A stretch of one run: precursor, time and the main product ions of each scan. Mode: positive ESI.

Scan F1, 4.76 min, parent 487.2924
strong (>30%): 487.287
medium (5-30%): 485.270
weak (<5%): 113.060 158.979 203.053 236.227 238.761 252.133 327.920 329.259 338.137 349.221 377.295 377.976 392.870 398.182 401.226 419.718 421.146 423.748 430.812 431.672 436.145 440.746 441.733 447.651 455.802 456.227 461.735 463.856 465.207 473.218 483.994 484.281 484.779 485.708

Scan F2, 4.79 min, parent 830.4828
strong (>30%): 812.459 830.472
medium (5-30%): 128.108 153.079 156.099 180.046 181.050 181.921 182.126 246.114 289.118 303.138 357.133 371.291 372.316 390.247 396.139 416.225 487.277 511.256 512.297 532.239 587.283 588.284 596.303 672.885 680.307 727.403 728.405 735.073 741.780 767.747 791.302 813.462 814.487 828.527

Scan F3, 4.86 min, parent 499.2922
strong (>30%): 499.286
weak (<5%): 153.084 219.132 244.979 285.238 305.899 312.996 317.268 346.237 356.080 370.874 373.196 378.271 383.861 390.849 399.243 404.198 413.243 434.161 435.140 435.260 441.911 442.231 448.215 451.132 457.116 464.701 472.711 472.842 483.040 483.753 490.765 496.181 496.274 497.278 497.473

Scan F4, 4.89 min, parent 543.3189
strong (>30%): 129.053 149.131 177.110 179.068 206.149 259.075 269.168 305.147 311.062 319.188 360.885 372.965 377.681 382.345 386.466 402.259 410.702 413.911 418.308 421.493 435.206 442.490 471.215 475.975 476.883 477.070 487.450 489.232 497.108 498.492 500.996 507.495 507.999 509.501 519.004 535.875

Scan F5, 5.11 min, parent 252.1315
strong (>30%): 252.129
medium (5-30%): 95.085 97.030 97.104 113.963 131.000 131.046 132.002 147.030 147.123 149.013 156.032 163.936 173.010 177.004 189.113 189.935 191.022 193.185 206.778 215.018 217.028 217.204 223.051 227.016 233.029 234.215 235.203 243.126

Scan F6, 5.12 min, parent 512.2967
strong (>30%): 512.291
medium (5-30%): 110.096 139.111 147.031 149.009 156.036 158.037 158.996 163.147 183.064 199.044 199.120 231.176 252.126 252.781 259.076 261.137 277.025 280.142 281.148 293.056 311.060 327.167 354.243 365.213 366.239 368.196 370.165 414.997 472.248 473.278 489.276 509.300 509.787 510.285 510.785

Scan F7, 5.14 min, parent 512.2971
strong (>30%): 512.290
medium (5-30%): 107.084 131.001 140.988 147.033 148.131 173.008 175.024 199.117 201.013 203.026 204.025 209.028 226.129 227.023 233.071 246.123 252.130 254.122 257.036 262.126 275.044 280.140 285.171 289.144 293.053 294.060 302.151 329.284 333.160 341.196 344.853 432.766 437.742 476.670 509.279

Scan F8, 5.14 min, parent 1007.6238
strong (>30%): 543.313
medium (5-30%): 487.287 488.291 544.317 545.317
weak (<5%): 512.284

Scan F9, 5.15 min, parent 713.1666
strong (>30%): 252.128 261.139 484.277 484.779 633.191 677.182 678.190 679.182 713.157
medium (5-30%): 97.030 100.118 156.041 252.225 275.051 334.243 377.071 403.255 403.742 415.121 417.098 431.121 432.129 433.116 435.111 446.670 452.752 461.751 464.718 483.744 485.282 487.295 575.154 619.137 634.187 635.191 636.191

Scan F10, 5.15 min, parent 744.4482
strong (>30%): 512.291 512.794
medium (5-30%): 252.128 270.204 280.144 290.143 293.060 362.652 370.179 431.260 435.754 462.772 483.272 484.281 484.781 485.797 488.176 512.707 513.290 513.789 514.301 514.796 515.234 561.283 603.200 649.266 665.299 683.294 684.305 701.255 744.445
weak (<5%): 384.086 481.724 513.966 533.271 544.341

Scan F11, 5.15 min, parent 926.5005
strong (>30%): 211.205 285.241 303.250 487.285 488.284
medium (5-30%): 109.102 111.115 163.063 193.193 212.223 254.258 285.194 286.244 304.254 424.219 426.218 447.287 448.284 460.199 461.191 462.199 464.202 465.309 472.274 493.295 495.220 543.316 593.191 715.147 811.420 865.462 922.011 922.458 923.012 923.997 926.497

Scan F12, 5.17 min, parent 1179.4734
strong (>30%): 713.159 715.160 716.161 717.159
medium (5-30%): 484.275 677.181 678.189 679.186 680.186 714.161 717.441 718.162 719.165
weak (<5%): 487.287 543.321 670.161 676.985 681.191 682.183 710.422 713.321 714.405 716.422 716.928 720.169 1177.449 1179.477

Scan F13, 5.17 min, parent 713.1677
strong (>30%): 484.278 484.780 633.187 635.201 677.183 713.158
medium (5-30%): 156.038 252.132 253.133 255.860 261.132 311.080 333.158 345.186 377.074 431.120 435.113 453.735 456.274 456.716 463.123 475.101 480.748 481.209 485.276 503.256 575.149 584.700 619.158 622.717 634.209 636.202 678.189 679.187 680.171 681.184

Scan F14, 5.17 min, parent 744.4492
strong (>30%): 512.289 512.791
medium (5-30%): 252.128 280.141 281.142 289.142 293.051 294.048 317.161 361.675 370.682 382.209 431.263 432.259 452.693 473.221 484.278 484.784 485.273 485.764 486.237 487.293 511.726 511.788 513.292 515.292 533.243 543.317 559.279 722.939 744.440
weak (<5%): 270.171 285.248 417.218 488.734 512.946

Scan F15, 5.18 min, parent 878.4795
strong (>30%): 775.464 878.471
medium (5-30%): 166.083 248.126 409.130 410.152 416.163 460.215 473.178 473.278 501.288 506.273 531.778 543.305 564.287 609.272 621.321 676.367 706.301 713.157 724.326 725.337 727.339 776.470 777.455 830.500 831.509 833.473 858.496 876.517
weak (<5%): 409.299 454.184 618.726 651.284 831.570 847.550

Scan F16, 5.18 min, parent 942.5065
strong (>30%): 487.286
medium (5-30%): 372.277 478.203 480.206 484.276 488.292 489.291 517.079 544.328 678.357 939.520
weak (<5%): 273.163 274.091 276.148 281.155 285.240 303.257 343.125 397.213 429.239 447.301 465.303 476.287 484.081 484.775 485.282 486.282 543.309 563.288 611.336 638.316 643.434 644.399 709.855 711.357 733.681

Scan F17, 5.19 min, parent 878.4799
strong (>30%): 775.464 878.467
medium (5-30%): 164.104 244.167 255.094 340.928 351.143 355.258 376.742 377.245 543.315 553.268 564.302 583.296 592.295 609.272 610.281 621.325 622.328 647.339 678.347 724.329 725.336 776.465 777.471 778.469 816.487 823.430 830.502 831.502
weak (<5%): 321.173 347.082 634.334 676.373 726.329 764.428

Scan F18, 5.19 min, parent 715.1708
strong (>30%): 633.190 635.204 677.182 679.184 713.158 715.161
medium (5-30%): 186.114 246.108 252.126 293.048 294.048 362.050 431.120 435.113 455.700 475.097 480.720 481.227 484.276 484.779 484.945 560.493 560.677 575.152 576.138 577.137 592.169 601.220 634.193 635.061 636.201 637.220 678.187 680.194 681.190 682.203

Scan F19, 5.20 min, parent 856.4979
strong (>30%): 357.182 405.146 406.150 452.346 856.487
medium (5-30%): 100.114 128.108 213.162 243.171 244.133 245.133 272.127 283.175 292.099 325.249 327.171 356.117 356.180 358.181 433.709 453.350 454.348 461.187 484.283 485.286 532.245 533.239 534.248 538.396 571.769 597.212 607.745 609.262 626.216 626.739 838.475

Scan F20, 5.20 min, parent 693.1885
strong (>30%): 198.057 691.179 693.181
medium (5-30%): 154.066 163.037 180.047 181.043 182.025 193.043 200.035 200.084 203.034 211.053 212.058 213.046 215.081 216.084 217.098 218.003 218.099 219.061 239.046 256.099 327.117 355.089 377.168 413.130 441.099 453.130 455.133 487.281 521.870 528.282 553.073 575.005 690.899

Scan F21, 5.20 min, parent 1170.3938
strong (>30%): 713.160 714.164 715.162 717.167
medium (5-30%): 677.183 679.192 681.196 716.168 718.170 719.170
weak (<5%): 419.156 543.320 544.310 619.241 633.205 678.184 680.197 682.195 713.252 715.291 731.131 735.175

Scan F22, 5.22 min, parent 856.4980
strong (>30%): 357.178 358.180 405.146 452.349 532.248 856.488
medium (5-30%): 116.069 209.212 243.167 244.132 270.200 272.128 273.128 292.099 325.246 326.245 348.082 406.151 407.146 453.347 454.352 484.281 485.279 533.249
weak (<5%): 156.098 227.106 245.132 328.873 359.189 460.190 537.401 538.401 627.253 699.474 852.441 853.457

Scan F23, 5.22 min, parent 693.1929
strong (>30%): 198.057 211.052 217.100 691.178 693.187
medium (5-30%): 111.987 121.099 164.012 180.046 181.044 182.028 183.026 193.042 194.047 195.059 200.037 212.056 215.084 227.087 229.066 239.048 239.089 334.082 355.086 418.100 429.759 430.242 453.123 455.128 477.104 543.314 655.197 657.220 658.211 677.186 691.268

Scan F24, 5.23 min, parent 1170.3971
strong (>30%): 713.161 715.162
medium (5-30%): 677.183 678.185 679.186 680.193 714.164 716.165 717.161 718.167 719.163
weak (<5%): 681.193 715.252 717.573

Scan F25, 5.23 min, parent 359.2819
strong (>30%): 341.267
medium (5-30%): 95.085 97.106 109.105 123.117 133.049 135.126 137.132 143.143 151.144 177.007 207.211 208.217 235.202 239.235 240.248 289.141 309.239 342.272 359.284
weak (<5%): 103.041 107.082 111.116 116.111 136.985 191.180 225.227 236.080 238.881 279.180 283.222 299.259 310.252 341.112 343.268 357.207

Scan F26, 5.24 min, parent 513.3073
strong (>30%): 513.301
weak (<5%): 110.104 123.120 154.054 156.034 167.003 175.024 182.117 199.145 207.116 209.019 212.066 217.040 219.015 223.205 237.182 237.213 291.154 293.054 305.183 311.057 330.267 352.259 389.041 394.205 414.734 417.251 419.779 431.268 459.059 490.263 510.800 510.848 511.282 511.343 511.775

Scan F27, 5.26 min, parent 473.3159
strong (>30%): 311.257 312.262 473.309
medium (5-30%): 97.027 145.048 149.133 219.210 237.223 345.240 419.275 455.293 456.302
weak (<5%): 91.051 95.085 104.044 109.106 127.036 135.115 164.155 171.073 180.023 183.065 184.059 201.073 219.089 220.209 255.233 303.234 323.112 395.122 421.293 437.280 438.287 448.202 449.725 471.731

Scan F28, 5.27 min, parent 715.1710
strong (>30%): 633.194 635.204 677.186 679.190 713.160 715.165
medium (5-30%): 377.062 431.120 433.118 435.117 437.108 463.102 548.194 575.151 576.155 577.149 592.174 599.213 601.218 633.277 634.190 636.196 637.210 638.190 678.185 680.188 681.188
weak (<5%): 334.309 346.114 361.077 417.105 432.118 550.167 578.150 682.209 712.361

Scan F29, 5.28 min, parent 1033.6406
strong (>30%): 543.313
medium (5-30%): 513.301 544.316 545.315
weak (<5%): 514.302

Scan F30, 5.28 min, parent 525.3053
strong (>30%): 525.298
medium (5-30%): 109.104 156.034 159.029 184.078 185.017 199.120 204.028 207.208 217.037 233.041 247.102 267.126 271.114 280.144 280.238 289.140 293.055 293.182 297.179 311.186 323.205 324.197 329.194 330.195 341.199 341.262 342.264 383.202 403.262 421.240 471.720 522.297 522.797 523.212 523.288

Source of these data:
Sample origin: Cyanobacteria
Instrument: maXis
Preparation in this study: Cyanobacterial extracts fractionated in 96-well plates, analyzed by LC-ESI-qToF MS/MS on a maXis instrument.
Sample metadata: method: LC-ESI-qToF MS/MS, maXis
Project: Cyanobacteria
